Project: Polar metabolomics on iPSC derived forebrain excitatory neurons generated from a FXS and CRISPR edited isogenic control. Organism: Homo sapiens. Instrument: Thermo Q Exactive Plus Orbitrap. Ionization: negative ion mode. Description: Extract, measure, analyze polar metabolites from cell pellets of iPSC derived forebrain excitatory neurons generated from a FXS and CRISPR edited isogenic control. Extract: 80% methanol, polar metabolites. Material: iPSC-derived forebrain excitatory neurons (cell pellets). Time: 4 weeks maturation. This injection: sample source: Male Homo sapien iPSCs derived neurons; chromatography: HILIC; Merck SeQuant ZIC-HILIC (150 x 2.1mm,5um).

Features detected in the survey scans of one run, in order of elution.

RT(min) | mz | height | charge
0.62 | 136.998 | 3.7e4 | -
0.64 | 117.019 | 1.3e5 | -
0.64 | 78.958 | 4.4e4 | -
0.64 | 199.081 | 3.5e4 | -
0.67 | 90.970 | 4.0e4 | -
0.69 | 168.077 | 4.0e4 | -
0.69 | 103.998 | 3.7e4 | -
0.72 | 132.867 | 4.0e4 | -
0.74 | 188.046 | 3.7e4 | -
0.77 | 191.118 | 4.7e4 | -
0.77 | 175.025 | 3.7e4 | -
0.79 | 106.043 | 6.3e4 | -
0.81 | 167.107 | 3.8e4 | -
0.84 | 112.984 | 5.4e4 | -
0.84 | 93.027 | 5.1e4 | -
0.84 | 113.023 | 3.5e4 | -
0.86 | 136.998 | 4.3e4 | -
0.86 | 85.998 | 4.0e4 | -
0.89 | 121.003 | 6.2e4 | -
0.89 | 160.087 | 5.6e4 | -
0.89 | 127.014 | 5.0e4 | -
0.89 | 99.055 | 4.9e4 | -
0.89 | 154.025 | 3.6e4 | -
0.91 | 117.020 | 2.5e5 | -
0.91 | 124.014 | 7.9e4 | -
0.91 | 139.014 | 6.5e4 | -
0.91 | 109.051 | 5.8e4 | -
0.91 | 93.019 | 5.3e4 | -
0.91 | 174.086 | 5.1e4 | -
0.91 | 83.032 | 5.1e4 | -
0.91 | 175.098 | 5.0e4 | -
0.91 | 103.029 | 4.6e4 | -
0.91 | 204.052 | 4.6e4 | -
0.91 | 181.072 | 4.0e4 | -
0.91 | 188.065 | 3.6e4 | -
0.94 | 249.089 | 8.2e4 | -
0.94 | 192.077 | 6.5e4 | -
0.94 | 145.059 | 5.6e4 | -
0.94 | 141.020 | 5.2e4 | -
0.94 | 171.030 | 5.0e4 | -
0.94 | 194.056 | 5.0e4 | -
0.94 | 211.062 | 4.6e4 | -
0.94 | 179.093 | 4.5e4 | -
0.94 | 185.070 | 4.2e4 | -
0.94 | 126.055 | 3.7e4 | -
0.94 | 173.065 | 3.7e4 | -
0.94 | 195.052 | 3.5e4 | -
0.94 | 284.127 | 3.5e4 | -
0.96 | 217.084 | 6.7e4 | -
0.96 | 153.066 | 4.9e4 | -
0.96 | 208.062 | 4.6e4 | -
1.01 | 94.037 | 4.0e4 | -
1.03 | 187.098 | 8.6e4 | -
1.03 | 199.081 | 6.8e4 | -
1.03 | 174.030 | 6.2e4 | -
1.03 | 168.041 | 6.0e4 | -
1.03 | 123.038 | 5.5e4 | -
1.03 | 129.045 | 5.2e4 | -
1.03 | 124.039 | 5.0e4 | -
1.03 | 186.067 | 4.9e4 | -
1.03 | 214.092 | 4.4e4 | -
1.03 | 228.100 | 3.4e4 | -
1.06 | 110.071 | 5.0e4 | -
1.06 | 192.088 | 4.7e4 | -
1.06 | 178.025 | 4.1e4 | -
1.06 | 256.120 | 4.0e4 | -
1.06 | 198.041 | 3.9e4 | -
1.08 | 106.048 | 8.2e4 | -
1.08 | 211.097 | 5.5e4 | -
1.08 | 139.006 | 4.3e4 | -
1.11 | 121.028 | 1.8e5 | -
1.11 | 188.065 | 4.7e4 | -
1.11 | 211.081 | 4.5e4 | -
1.11 | 188.046 | 4.1e4 | -
1.13 | 168.077 | 4.9e4 | -
1.13 | 93.019 | 4.8e4 | -
1.15 | 197.046 | 4.1e4 | -
1.15 | 103.998 | 3.7e4 | -
1.18 | 143.070 | 4.9e4 | -
1.18 | 92.974 | 3.8e4 | -
1.20 | 117.020 | 2.2e5 | -
1.20 | 106.036 | 8.5e4 | -
1.20 | 83.032 | 6.3e4 | -
1.20 | 164.057 | 5.6e4 | -
1.20 | 134.059 | 5.4e4 | -
1.20 | 190.081 | 5.3e4 | -
1.20 | 175.025 | 5.0e4 | -
1.20 | 93.027 | 4.7e4 | -
1.20 | 124.039 | 4.5e4 | -
1.20 | 110.071 | 4.4e4 | -
1.20 | 85.039 | 4.3e4 | -
1.20 | 148.014 | 4.3e4 | -
1.20 | 71.012 | 3.7e4 | -
1.20 | 147.075 | 3.6e4 | -
1.20 | 240.108 | 3.5e4 | -
1.23 | 99.055 | 5.3e4 | -
1.23 | 163.070 | 4.9e4 | -
1.23 | 173.065 | 4.5e4 | -
1.23 | 103.029 | 4.2e4 | -
1.23 | 93.019 | 3.8e4 | -
